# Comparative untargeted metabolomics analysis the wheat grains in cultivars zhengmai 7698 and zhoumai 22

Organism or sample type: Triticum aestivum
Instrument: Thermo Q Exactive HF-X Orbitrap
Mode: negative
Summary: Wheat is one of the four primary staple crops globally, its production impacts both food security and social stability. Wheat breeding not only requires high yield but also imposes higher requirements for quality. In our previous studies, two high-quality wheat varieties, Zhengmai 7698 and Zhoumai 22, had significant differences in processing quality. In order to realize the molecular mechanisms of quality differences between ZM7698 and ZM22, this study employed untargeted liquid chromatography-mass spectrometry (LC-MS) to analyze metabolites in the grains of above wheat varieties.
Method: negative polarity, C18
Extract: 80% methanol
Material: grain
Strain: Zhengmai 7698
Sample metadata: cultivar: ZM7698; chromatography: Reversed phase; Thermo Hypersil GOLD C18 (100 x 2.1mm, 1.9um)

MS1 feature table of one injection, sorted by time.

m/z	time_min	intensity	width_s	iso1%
351.0081	5.97	7.3e6	39	-
307.0012	5.97	6.8e6	51	-
222.9993	5.97	5.8e6	39	-
202.9930	5.97	4.8e6	49	-
249.0151	5.97	2.6e6	39	-
213.1128	5.97	2.6e6	5	-
463.2186	5.97	2.3e6	4	-
771.3433	5.97	2.0e6	4	-
237.0148	5.97	1.8e6	31	-
363.1450	5.97	1.8e6	6	-
216.9887	5.98	6.6e6	26	-
254.9862	5.98	6.3e6	31	-
303.0070	5.98	4.8e6	43	-
255.0058	5.98	4.1e6	43	-
146.9865	5.98	4.0e6	62	-
140.9947	5.98	3.2e6	35	-
397.0300	5.98	3.2e6	39	-
151.1119	5.98	2.5e6	4	-
174.9977	5.98	2.2e6	9	-
301.2020	5.98	1.9e6	9	-
341.1969	5.99	4.5e6	19	-
263.0114	5.99	3.8e6	30	-
213.0740	5.99	2.4e6	3	-
275.0129	5.99	2.2e6	49	-
459.0472	5.99	1.5e6	19	-
515.0352	5.99	1.4e6	8	-
383.0144	6.00	5.9e6	40	-
269.0031	6.00	5.5e6	55	-
272.9968	6.00	4.7e6	46	-
399.0081	6.00	4.3e6	66	-
281.1758	6.00	3.3e6	4	-
605.3183	6.00	2.8e6	12	-
297.0165	6.00	2.7e6	47	-
706.3746	6.00	2.6e6	9	-
225.0148	6.00	1.4e6	10	-
521.0255	6.00	1.1e6	3	-
345.2283	6.01	8.0e6	8	21
206.9878	6.01	5.2e6	14	-
311.0128	6.01	4.5e6	38	-
303.2177	6.01	2.6e6	9	-
413.2167	6.01	2.4e6	7	-
269.0216	6.01	2.4e6	29	-
585.2902	6.01	2.0e6	13	-
251.0924	6.01	1.9e6	2	-
231.1600	6.01	1.5e6	4	-
289.0277	6.01	1.4e6	6	-
426.9839	6.01	1.2e6	4	-
201.1127	6.02	7.0e6	5	-
223.0280	6.02	2.9e6	8	-
236.0958	6.02	2.1e6	3	-
299.0925	6.02	1.9e6	2	-
369.0978	6.02	1.2e6	2	-
487.3279	6.03	3.9e6	6	-
437.1819	6.03	2.4e6	7	-
659.3270	6.03	2.3e6	5	-
322.9775	6.03	1.1e6	4	-
545.3335	6.04	7.4e6	7	33
401.0049	6.04	6.1e6	46	-
294.9821	6.04	5.0e6	12	-
591.3392	6.04	4.2e6	6	-
416.9989	6.04	3.6e6	62	-
463.0218	6.04	3.3e6	50	-
513.0183	6.04	2.6e6	55	-
615.3368	6.04	2.0e6	5	-
235.0974	6.04	1.8e6	2	-
529.0121	6.04	1.2e6	8	-
541.0125	6.04	1.1e6	4	-
242.9863	6.05	8.1e6	25	-
329.0669	6.05	7.5e6	4	-
248.9954	6.05	7.4e6	29	-
387.0264	6.05	6.7e6	29	-
329.1008	6.05	6.1e6	5	-
267.0061	6.05	4.7e6	40	-
439.2317	6.05	3.1e6	12	-
285.0163	6.05	3.0e6	44	-
261.0155	6.05	2.8e6	39	-
485.3122	6.05	1.8e6	6	-
411.0456	6.05	1.6e6	19	-
193.0500	6.05	1.6e6	3	-
505.0323	6.05	1.5e6	32	-
394.8907	6.05	1.4e6	15	-
284.9968	6.06	6.5e6	42	-
262.9945	6.06	6.4e6	39	-
252.9903	6.06	5.4e6	35	-
238.9940	6.06	4.5e6	38	-
317.1032	6.06	3.5e6	4	-
401.0416	6.06	3.0e6	26	-
325.1081	6.06	2.3e6	3	-
211.0182	6.06	2.1e6	32	-
185.1177	6.06	1.9e6	4	-
691.3912	6.06	1.8e6	11	-
289.1059	6.06	1.2e6	2	-
301.1082	6.07	1.9e6	2	-
281.0232	6.07	1.8e6	69	-
735.3812	6.07	1.6e6	5	-
367.0392	6.08	1.6e6	32	-
339.1813	6.09	7.6e6	5	20
505.3388	6.09	7.3e6	6	27
551.3441	6.09	6.3e6	5	28
689.3762	6.09	3.8e6	7	37
